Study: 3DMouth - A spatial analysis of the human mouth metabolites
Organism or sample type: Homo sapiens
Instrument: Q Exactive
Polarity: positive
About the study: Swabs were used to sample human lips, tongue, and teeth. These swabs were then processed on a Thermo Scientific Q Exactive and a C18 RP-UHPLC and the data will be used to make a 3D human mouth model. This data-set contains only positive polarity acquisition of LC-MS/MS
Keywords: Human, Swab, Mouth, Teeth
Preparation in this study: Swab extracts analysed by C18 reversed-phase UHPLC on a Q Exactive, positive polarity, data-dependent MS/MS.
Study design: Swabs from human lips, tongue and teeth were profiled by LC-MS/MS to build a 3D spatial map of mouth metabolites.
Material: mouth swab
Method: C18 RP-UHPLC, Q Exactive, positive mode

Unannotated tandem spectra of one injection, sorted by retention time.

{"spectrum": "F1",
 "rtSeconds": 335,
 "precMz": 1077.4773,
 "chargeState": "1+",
 "mz_array": [83.050, 107.070, 111.044, 127.075, 129.055, 149.071, 155.070, 156.073, 173.081, 175.050, 175.087, 193.097, 213.102, 217.107, 219.076, 220.079, 231.112, 241.097, 259.107, 260.111, 261.133, 303.133, 321.144, 323.113, 347.160, 365.170, 433.206, 581.270],
 "intensity_array": [61, 43, 232, 36, 47, 293, 1000, 87, 252, 46, 73, 239, 54, 282, 336, 40, 73, 74, 312, 48, 55, 76, 36, 37, 49, 187, 85, 41]}

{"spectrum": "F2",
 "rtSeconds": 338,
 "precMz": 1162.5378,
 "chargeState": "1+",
 "mz_array": [83.050, 111.044, 127.075, 129.055, 155.070, 156.073, 173.081, 199.096, 217.107, 218.110, 219.076, 220.080, 261.133, 263.102, 281.113, 325.138, 389.180, 433.206, 435.175, 649.306],
 "intensity_array": [68, 172, 42, 36, 1000, 83, 266, 32, 305, 30, 367, 36, 58, 37, 43, 31, 53, 117, 37, 57]}

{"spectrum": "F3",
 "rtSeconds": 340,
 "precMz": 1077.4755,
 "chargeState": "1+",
 "mz_array": [83.050, 89.060, 107.070, 111.044, 129.055, 149.071, 155.070, 156.073, 173.081, 175.050, 175.087, 193.097, 213.102, 215.118, 217.107, 219.076, 231.113, 241.097, 259.107, 260.111, 261.133, 303.134, 323.113, 365.170, 367.139, 389.180, 433.206, 581.270],
 "intensity_array": [60, 40, 45, 222, 54, 301, 1000, 76, 273, 68, 84, 246, 86, 47, 342, 353, 82, 61, 361, 56, 71, 69, 96, 178, 42, 46, 115, 44]}

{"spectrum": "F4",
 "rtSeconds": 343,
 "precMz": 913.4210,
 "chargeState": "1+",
 "mz_array": [83.050, 89.060, 101.060, 103.076, 111.044, 127.075, 129.055, 155.070, 156.076, 173.081, 174.086, 193.061, 199.096, 217.107, 218.114, 219.076, 220.080, 227.128, 245.139, 247.108, 261.133, 281.113, 325.139, 345.154, 389.180, 417.211, 433.207, 633.310],
 "intensity_array": [74, 42, 55, 42, 253, 42, 107, 1000, 84, 522, 35, 41, 37, 448, 41, 406, 58, 42, 31, 48, 76, 55, 44, 43, 77, 90, 116, 61]}

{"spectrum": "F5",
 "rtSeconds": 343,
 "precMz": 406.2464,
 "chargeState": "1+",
 "mz_array": [83.050, 85.065, 111.044, 127.075, 129.091, 130.094, 155.070, 156.073, 173.081, 217.107, 301.164, 345.190, 346.194, 389.180, 390.183],
 "intensity_array": [43, 57, 68, 44, 605, 51, 1000, 104, 68, 126, 44, 483, 125, 109, 31]}

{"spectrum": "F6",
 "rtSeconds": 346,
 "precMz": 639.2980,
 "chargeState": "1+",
 "mz_array": [83.050, 87.045, 89.060, 100.052, 101.060, 103.076, 111.044, 127.075, 129.055, 129.091, 133.086, 149.071, 155.070, 156.073, 173.081, 174.084, 200.104, 208.101, 217.107, 218.109, 219.076, 261.133, 270.315, 308.154, 316.151, 389.180, 433.205, 639.298],
 "intensity_array": [71, 26, 95, 46, 42, 90, 213, 32, 65, 26, 27, 30, 665, 62, 278, 26, 46, 117, 195, 27, 77, 67, 43, 32, 34, 41, 31, 1000]}

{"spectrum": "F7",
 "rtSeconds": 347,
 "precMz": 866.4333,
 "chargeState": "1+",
 "mz_array": [83.050, 101.060, 111.044, 127.075, 129.055, 155.070, 156.073, 173.081, 174.084, 199.096, 217.107, 218.110, 227.127, 345.154, 389.180, 433.206, 849.410, 850.413],
 "intensity_array": [68, 39, 221, 41, 70, 1000, 101, 406, 39, 32, 276, 35, 37, 33, 81, 55, 98, 57]}

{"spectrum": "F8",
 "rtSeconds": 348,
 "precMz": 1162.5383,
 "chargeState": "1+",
 "mz_array": [83.050, 107.070, 111.044, 127.075, 129.055, 155.070, 156.073, 173.081, 199.096, 217.107, 218.110, 219.076, 220.079, 261.133, 263.102, 281.113, 325.139, 389.180, 433.206, 434.209, 435.174, 649.305],
 "intensity_array": [62, 30, 178, 44, 43, 1000, 78, 269, 34, 337, 33, 396, 49, 76, 38, 54, 55, 53, 132, 33, 45, 58]}

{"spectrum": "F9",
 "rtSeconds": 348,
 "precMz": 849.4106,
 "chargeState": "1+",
 "mz_array": [83.050, 101.060, 111.044, 127.075, 129.055, 155.070, 156.073, 173.081, 174.084, 217.107, 218.110, 227.127, 345.154, 389.180, 433.206, 849.410],
 "intensity_array": [81, 50, 252, 45, 78, 1000, 84, 428, 37, 266, 30, 46, 33, 94, 45, 46]}

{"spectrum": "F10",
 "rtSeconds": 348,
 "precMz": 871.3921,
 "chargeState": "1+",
 "mz_array": [111.044, 155.070, 173.083, 217.110, 871.392],
 "intensity_array": [9, 32, 12, 6, 1000]}

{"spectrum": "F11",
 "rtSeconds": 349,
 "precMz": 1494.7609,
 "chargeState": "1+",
 "mz_array": [83.050, 89.060, 109.065, 111.044, 127.075, 129.055, 133.086, 137.060, 155.070, 156.073, 173.081, 181.086, 199.096, 217.107, 261.133, 389.180, 433.206],
 "intensity_array": [72, 119, 39, 179, 55, 56, 54, 70, 1000, 63, 309, 44, 67, 226, 81, 54, 49]}

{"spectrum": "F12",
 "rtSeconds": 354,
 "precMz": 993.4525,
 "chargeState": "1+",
 "mz_array": [83.050, 111.044, 127.075, 129.055, 155.070, 156.073, 173.081, 174.084, 199.096, 217.107, 218.110, 345.154, 389.180, 433.206],
 "intensity_array": [77, 171, 49, 55, 1000, 81, 409, 33, 32, 265, 33, 40, 105, 39]}

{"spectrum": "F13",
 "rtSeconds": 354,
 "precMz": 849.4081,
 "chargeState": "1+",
 "mz_array": [83.050, 101.060, 103.076, 111.044, 127.075, 129.055, 155.070, 156.073, 173.081, 174.084, 199.096, 217.107, 218.110, 227.127, 345.153, 389.180, 433.206, 849.413],
 "intensity_array": [69, 50, 37, 228, 47, 94, 1000, 81, 428, 35, 33, 277, 33, 45, 35, 102, 50, 69]}

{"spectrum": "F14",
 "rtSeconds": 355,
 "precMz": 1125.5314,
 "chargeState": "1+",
 "mz_array": [83.050, 111.044, 127.075, 129.055, 155.070, 156.073, 173.081, 199.096, 217.107, 261.133, 389.180, 433.206],
 "intensity_array": [69, 155, 47, 45, 1000, 77, 230, 33, 204, 45, 43, 46]}

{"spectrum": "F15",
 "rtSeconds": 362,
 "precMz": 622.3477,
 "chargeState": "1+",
 "mz_array": [89.060, 95.016, 103.076, 104.079, 111.044, 133.086, 147.047, 147.101, 155.070, 169.035, 173.081, 183.050, 191.073, 195.050, 196.051, 208.102, 217.107, 221.066, 223.063, 225.043, 237.079, 255.090, 265.092, 605.280],
 "intensity_array": [80, 34, 1000, 50, 69, 39, 74, 268, 279, 61, 97, 84, 31, 256, 38, 32, 111, 86, 34, 88, 81, 31, 45, 48]}

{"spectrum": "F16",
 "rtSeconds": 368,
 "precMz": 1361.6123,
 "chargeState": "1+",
 "mz_array": [83.050, 111.044, 127.075, 129.055, 155.070, 156.073, 173.081, 199.096, 217.107, 219.076, 220.079, 261.133, 263.102, 281.113, 325.139, 389.180, 433.206, 435.175, 649.306],
 "intensity_array": [69, 176, 43, 48, 1000, 71, 245, 31, 271, 343, 30, 56, 35, 39, 46, 48, 100, 34, 43]}

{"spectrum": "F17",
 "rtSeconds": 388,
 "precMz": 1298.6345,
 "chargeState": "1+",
 "mz_array": [83.050, 101.060, 111.044, 127.075, 129.055, 155.070, 156.073, 173.081, 217.107, 389.180, 433.206],
 "intensity_array": [79, 36, 204, 40, 73, 1000, 81, 319, 222, 58, 39]}

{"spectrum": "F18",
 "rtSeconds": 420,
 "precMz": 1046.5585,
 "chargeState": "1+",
 "mz_array": [87.044, 89.060, 95.016, 103.076, 104.079, 111.044, 117.091, 133.086, 147.047, 147.101, 155.070, 173.081, 217.107, 268.978, 283.030, 284.030, 285.009, 285.044, 286.010, 297.046, 298.046, 299.044, 301.041, 303.019, 309.045, 341.072],
 "intensity_array": [38, 112, 45, 1000, 47, 40, 33, 59, 70, 220, 229, 55, 46, 71, 218, 59, 332, 35, 75, 910, 231, 61, 53, 69, 56, 51]}

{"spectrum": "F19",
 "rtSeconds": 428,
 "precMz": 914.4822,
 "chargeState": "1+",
 "mz_array": [89.060, 95.016, 103.076, 104.079, 111.044, 133.086, 147.047, 147.101, 155.070, 173.081, 217.107, 268.978, 283.030, 284.030, 285.009, 285.045, 286.010, 297.046, 298.046, 299.043, 301.041, 303.019, 309.045, 341.071],
 "intensity_array": [78, 34, 834, 34, 81, 39, 54, 156, 291, 71, 62, 50, 198, 50, 219, 39, 62, 1000, 271, 78, 53, 45, 42, 46]}

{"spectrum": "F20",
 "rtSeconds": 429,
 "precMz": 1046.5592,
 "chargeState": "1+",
 "mz_array": [87.045, 89.060, 95.016, 103.076, 104.079, 111.044, 117.091, 133.086, 147.047, 147.101, 155.070, 173.081, 191.073, 217.107, 268.978, 283.030, 284.030, 285.009, 285.044, 286.010, 297.046, 298.046, 299.043, 301.041, 303.019, 309.044, 341.072],
 "intensity_array": [35, 115, 47, 1000, 43, 45, 30, 62, 85, 223, 220, 55, 33, 37, 83, 229, 59, 320, 32, 73, 885, 240, 66, 68, 69, 53, 48]}

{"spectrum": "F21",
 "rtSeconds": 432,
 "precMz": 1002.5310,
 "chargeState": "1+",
 "mz_array": [87.044, 89.060, 95.016, 103.076, 104.079, 111.044, 133.086, 147.047, 147.101, 155.070, 173.081, 217.107, 268.978, 283.030, 284.030, 285.009, 286.010, 297.046, 298.046, 299.043, 301.040, 303.018, 309.045, 341.072],
 "intensity_array": [34, 112, 41, 1000, 44, 65, 55, 68, 209, 259, 64, 58, 66, 232, 56, 296, 71, 946, 273, 73, 85, 53, 48, 49]}

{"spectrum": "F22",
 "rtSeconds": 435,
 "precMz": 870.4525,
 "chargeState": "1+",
 "mz_array": [89.060, 95.016, 103.076, 104.079, 133.086, 147.047, 147.101, 155.070, 193.097, 268.978, 283.030, 284.030, 285.009, 285.045, 286.010, 297.046, 298.046, 299.043, 301.040, 303.019, 309.045, 341.072],
 "intensity_array": [86, 32, 776, 36, 51, 46, 157, 82, 34, 47, 196, 48, 185, 38, 53, 1000, 281, 81, 50, 36, 44, 33]}

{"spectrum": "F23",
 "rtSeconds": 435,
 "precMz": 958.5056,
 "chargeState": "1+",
 "mz_array": [87.044, 89.060, 95.016, 103.076, 104.079, 111.044, 133.086, 147.047, 147.101, 155.070, 173.081, 193.097, 217.107, 268.978, 283.030, 284.030, 285.009, 285.044, 286.010, 297.046, 298.046, 299.043, 301.040, 303.019, 309.044, 341.072],
 "intensity_array": [33, 104, 32, 951, 47, 57, 56, 67, 200, 239, 49, 35, 56, 72, 218, 60, 284, 40, 66, 1000, 267, 71, 66, 55, 48, 50]}

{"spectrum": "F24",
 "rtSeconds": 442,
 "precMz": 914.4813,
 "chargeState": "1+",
 "mz_array": [87.044, 89.060, 95.016, 103.076, 104.079, 133.086, 147.047, 147.101, 155.070, 193.097, 268.978, 283.030, 284.031, 285.009, 286.009, 297.046, 298.046, 299.043, 301.040, 303.018, 309.044, 341.073],
 "intensity_array": [36, 114, 53, 1000, 57, 66, 74, 225, 103, 35, 49, 188, 53, 193, 50, 977, 266, 79, 61, 33, 42, 46]}

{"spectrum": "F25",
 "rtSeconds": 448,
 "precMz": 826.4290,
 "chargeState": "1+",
 "mz_array": [87.044, 89.060, 95.016, 103.076, 104.079, 133.086, 147.047, 147.101, 155.070, 268.978, 283.030, 284.030, 285.009, 286.009, 297.045, 298.046, 299.042, 301.041, 309.045, 341.071],
 "intensity_array": [33, 83, 42, 917, 40, 48, 58, 196, 54, 36, 162, 41, 149, 44, 1000, 293, 81, 57, 34, 54]}

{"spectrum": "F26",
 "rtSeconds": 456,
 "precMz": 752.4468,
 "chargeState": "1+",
 "mz_array": [87.045, 89.060, 91.058, 95.016, 103.076, 104.079, 115.075, 117.091, 133.086, 147.047, 147.101, 159.101, 191.073, 207.087, 221.084, 239.095, 240.096, 299.061, 300.062, 301.059, 752.447],
 "intensity_array": [49, 162, 36, 37, 1000, 56, 38, 39, 93, 91, 270, 42, 36, 38, 53, 257, 58, 258, 162, 109, 46]}

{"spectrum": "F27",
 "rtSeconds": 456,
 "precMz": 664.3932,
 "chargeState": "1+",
 "mz_array": [87.045, 89.060, 103.076, 104.079, 115.075, 133.086, 147.047, 147.101, 159.101, 181.071, 191.073, 207.086, 221.084, 239.094, 240.095, 251.112, 263.112, 664.393],
 "intensity_array": [31, 78, 1000, 49, 46, 50, 125, 261, 44, 36, 49, 61, 47, 239, 53, 61, 36, 77]}

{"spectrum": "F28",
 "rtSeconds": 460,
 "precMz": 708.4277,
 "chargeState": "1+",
 "mz_array": [87.044, 89.060, 91.058, 95.016, 103.076, 104.079, 115.075, 117.091, 133.086, 147.047, 147.101, 191.073, 207.087, 221.084, 239.095, 240.095, 251.112, 299.061, 300.062, 301.059, 708.420],
 "intensity_array": [47, 158, 40, 33, 1000, 64, 34, 33, 88, 100, 247, 37, 39, 56, 278, 66, 30, 374, 315, 221, 49]}

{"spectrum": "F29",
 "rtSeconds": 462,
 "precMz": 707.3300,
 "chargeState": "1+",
 "mz_array": [87.044, 89.060, 103.076, 104.079, 133.086, 147.047, 147.101, 221.084, 239.094, 281.050, 283.029, 299.061, 300.062, 301.059],
 "intensity_array": [33, 142, 659, 31, 82, 47, 175, 45, 207, 69, 66, 1000, 294, 89]}

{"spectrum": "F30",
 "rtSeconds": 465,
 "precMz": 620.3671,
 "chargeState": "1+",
 "mz_array": [89.060, 103.076, 104.079, 115.076, 133.086, 147.047, 147.101, 159.101, 181.071, 191.073, 207.086, 221.084, 239.095, 240.095, 251.112, 263.112, 620.367],
 "intensity_array": [71, 1000, 55, 43, 38, 110, 288, 38, 53, 45, 100, 46, 221, 51, 96, 38, 70]}

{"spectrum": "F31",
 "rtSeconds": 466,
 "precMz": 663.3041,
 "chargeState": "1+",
 "mz_array": [89.060, 91.058, 103.076, 133.086, 147.047, 147.101, 221.084, 239.095, 281.050, 283.029, 299.061, 300.062, 301.059],
 "intensity_array": [133, 31, 599, 77, 52, 153, 52, 249, 70, 65, 1000, 298, 108]}

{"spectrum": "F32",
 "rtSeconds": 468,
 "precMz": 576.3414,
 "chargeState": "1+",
 "mz_array": [89.060, 103.076, 104.079, 115.075, 147.047, 147.101, 159.101, 181.071, 191.073, 207.086, 221.084, 239.095, 240.095, 251.113, 263.112, 576.341],
 "intensity_array": [47, 1000, 56, 36, 40, 251, 36, 68, 33, 157, 40, 178, 45, 99, 32, 43]}

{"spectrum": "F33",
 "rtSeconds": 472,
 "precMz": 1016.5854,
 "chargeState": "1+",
 "mz_array": [103.076, 104.079, 147.047, 147.101, 159.101, 181.071, 191.073, 207.087, 225.043, 251.112],
 "intensity_array": [1000, 44, 65, 256, 31, 78, 31, 100, 83, 63]}

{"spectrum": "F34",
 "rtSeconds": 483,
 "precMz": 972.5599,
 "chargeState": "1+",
 "mz_array": [89.060, 91.058, 95.016, 103.076, 104.079, 107.052, 147.047, 147.101, 181.071, 207.087, 225.042, 227.021, 311.097, 312.098],
 "intensity_array": [42, 54, 30, 1000, 50, 31, 46, 207, 34, 36, 133, 43, 103, 31]}

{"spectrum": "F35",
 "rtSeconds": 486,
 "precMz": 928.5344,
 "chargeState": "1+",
 "mz_array": [89.060, 91.058, 103.076, 104.080, 147.047, 147.101, 181.071, 207.086, 225.043, 227.022, 311.098, 371.063],
 "intensity_array": [44, 50, 1000, 51, 51, 189, 37, 42, 132, 39, 84, 32]}

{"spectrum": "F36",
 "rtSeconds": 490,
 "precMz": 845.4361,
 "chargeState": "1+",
 "mz_array": [87.045, 89.060, 91.058, 95.016, 103.076, 104.079, 133.086, 147.047, 147.101, 155.070, 191.074, 212.047, 219.077, 225.043, 285.008, 845.434],
 "intensity_array": [20, 84, 20, 35, 502, 28, 34, 42, 110, 36, 16, 28, 16, 23, 21, 1000]}

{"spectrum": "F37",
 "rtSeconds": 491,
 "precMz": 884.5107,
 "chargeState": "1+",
 "mz_array": [89.060, 91.058, 95.016, 103.076, 104.079, 107.053, 147.047, 147.101, 181.071, 207.087, 225.043, 227.025, 293.159, 311.098],
 "intensity_array": [57, 55, 31, 1000, 52, 36, 48, 199, 38, 38, 110, 35, 31, 102]}

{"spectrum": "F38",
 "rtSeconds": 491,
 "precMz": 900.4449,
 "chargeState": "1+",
 "mz_array": [87.045, 89.060, 91.058, 95.016, 103.076, 104.079, 107.053, 133.068, 133.086, 147.047, 147.101, 225.043, 285.009, 359.028, 371.064, 372.065, 373.062, 383.064],
 "intensity_array": [31, 96, 113, 54, 1000, 50, 102, 38, 58, 53, 198, 35, 63, 71, 409, 142, 44, 39]}

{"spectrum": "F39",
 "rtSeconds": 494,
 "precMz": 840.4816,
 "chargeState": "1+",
 "mz_array": [89.060, 91.058, 103.076, 104.079, 133.086, 147.047, 147.101, 181.071, 207.086, 225.043, 227.025, 311.098],
 "intensity_array": [59, 50, 1000, 51, 30, 41, 210, 45, 50, 104, 36, 63]}

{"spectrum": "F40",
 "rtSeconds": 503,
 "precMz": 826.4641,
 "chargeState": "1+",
 "mz_array": [87.044, 89.060, 91.058, 95.016, 103.076, 104.079, 115.075, 117.091, 133.086, 147.047, 147.101, 159.101, 191.073, 225.043, 226.043, 227.022, 237.079, 249.079, 295.103, 313.113, 826.463],
 "intensity_array": [48, 109, 49, 35, 1000, 55, 44, 43, 62, 104, 261, 40, 44, 317, 58, 51, 53, 32, 31, 30, 44]}

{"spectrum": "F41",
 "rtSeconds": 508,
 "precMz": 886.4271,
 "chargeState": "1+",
 "mz_array": [89.060, 91.058, 95.016, 103.076, 104.079, 117.091, 133.086, 147.047, 147.101, 268.978, 285.009, 286.009, 287.007, 303.020, 309.278, 355.069, 356.070, 357.067, 373.080, 374.081],
 "intensity_array": [148, 418, 33, 935, 55, 36, 91, 48, 236, 86, 468, 122, 43, 76, 94, 1000, 358, 126, 140, 46]}

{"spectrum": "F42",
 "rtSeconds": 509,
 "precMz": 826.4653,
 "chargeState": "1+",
 "mz_array": [87.044, 89.060, 91.058, 95.016, 103.076, 104.079, 115.075, 117.091, 133.086, 147.047, 147.101, 159.101, 191.073, 225.043, 226.043, 227.021, 237.079, 285.009, 355.069, 356.070, 826.463],
 "intensity_array": [44, 114, 98, 49, 1000, 60, 41, 42, 64, 105, 258, 31, 39, 265, 48, 49, 44, 46, 56, 42, 33]}

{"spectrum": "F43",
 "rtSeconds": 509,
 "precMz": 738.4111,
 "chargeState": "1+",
 "mz_array": [87.044, 89.060, 91.058, 95.016, 103.076, 104.079, 115.075, 133.086, 147.047, 147.101, 159.101, 191.073, 207.087, 225.042, 226.043, 227.022, 237.079, 249.079, 255.089, 738.411],
 "intensity_array": [31, 67, 40, 32, 1000, 48, 37, 37, 117, 233, 32, 47, 30, 281, 54, 47, 85, 34, 36, 51]}

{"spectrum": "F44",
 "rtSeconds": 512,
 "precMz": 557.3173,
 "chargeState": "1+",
 "mz_array": [87.044, 89.060, 95.016, 103.076, 104.080, 133.086, 147.047, 147.101, 167.055, 181.071, 191.076, 199.133, 207.087, 225.043, 299.061, 300.062],
 "intensity_array": [39, 86, 113, 1000, 47, 39, 169, 131, 40, 60, 42, 34, 34, 34, 189, 39]}

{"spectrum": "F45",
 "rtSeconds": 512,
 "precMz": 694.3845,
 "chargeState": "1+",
 "mz_array": [89.060, 91.058, 95.016, 103.076, 104.079, 115.075, 133.086, 147.047, 147.101, 159.101, 181.071, 191.073, 207.086, 225.042, 226.043, 227.022, 237.079, 249.079, 251.112, 255.089, 281.105, 694.385],
 "intensity_array": [58, 43, 32, 1000, 51, 37, 36, 106, 259, 36, 33, 43, 43, 236, 45, 38, 111, 31, 38, 46, 32, 41]}

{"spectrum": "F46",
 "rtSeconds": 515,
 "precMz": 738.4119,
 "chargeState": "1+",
 "mz_array": [87.044, 89.060, 91.058, 103.076, 104.079, 115.076, 133.086, 147.047, 147.101, 159.102, 191.073, 207.086, 225.043, 226.043, 227.022, 237.079, 249.079, 255.090, 738.411],
 "intensity_array": [35, 70, 51, 1000, 46, 42, 40, 118, 229, 35, 44, 33, 257, 53, 41, 80, 33, 35, 48]}

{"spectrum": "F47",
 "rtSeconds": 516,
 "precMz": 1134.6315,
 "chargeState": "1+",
 "mz_array": [89.060, 95.016, 103.076, 104.079, 115.076, 147.047, 147.101, 167.055, 181.071, 191.073, 207.086, 225.043, 237.079, 251.113, 299.061],
 "intensity_array": [37, 34, 1000, 43, 32, 70, 248, 30, 57, 30, 61, 41, 70, 37, 103]}

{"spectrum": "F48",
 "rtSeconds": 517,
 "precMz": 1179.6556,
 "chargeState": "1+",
 "mz_array": [87.045, 89.060, 103.076, 104.079, 115.076, 147.047, 147.101, 167.057, 181.071, 207.087, 225.043, 237.079, 299.061, 300.062],
 "intensity_array": [35, 51, 1000, 68, 33, 59, 242, 31, 47, 43, 37, 42, 130, 43]}

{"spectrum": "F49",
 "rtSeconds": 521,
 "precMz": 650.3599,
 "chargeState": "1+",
 "mz_array": [89.060, 91.058, 103.076, 104.079, 115.076, 133.088, 147.047, 147.101, 181.071, 207.087, 225.043, 226.043, 227.025, 237.079, 251.113, 255.090, 281.105, 650.361],
 "intensity_array": [46, 45, 1000, 50, 31, 31, 42, 247, 40, 69, 190, 39, 31, 129, 38, 49, 54, 34]}

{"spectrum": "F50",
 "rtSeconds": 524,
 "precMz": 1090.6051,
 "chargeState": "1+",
 "mz_array": [89.060, 95.016, 103.076, 104.079, 147.047, 147.101, 167.055, 181.071, 207.087, 225.043, 237.079, 299.061, 300.062],
 "intensity_array": [41, 31, 1000, 45, 52, 250, 32, 49, 44, 48, 61, 154, 35]}

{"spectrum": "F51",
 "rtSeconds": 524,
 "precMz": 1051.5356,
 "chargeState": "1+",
 "mz_array": [87.045, 89.060, 95.017, 103.076, 104.080, 133.088, 147.049, 147.101, 299.066, 1051.532],
 "intensity_array": [28, 55, 47, 708, 53, 33, 50, 137, 22, 1000]}
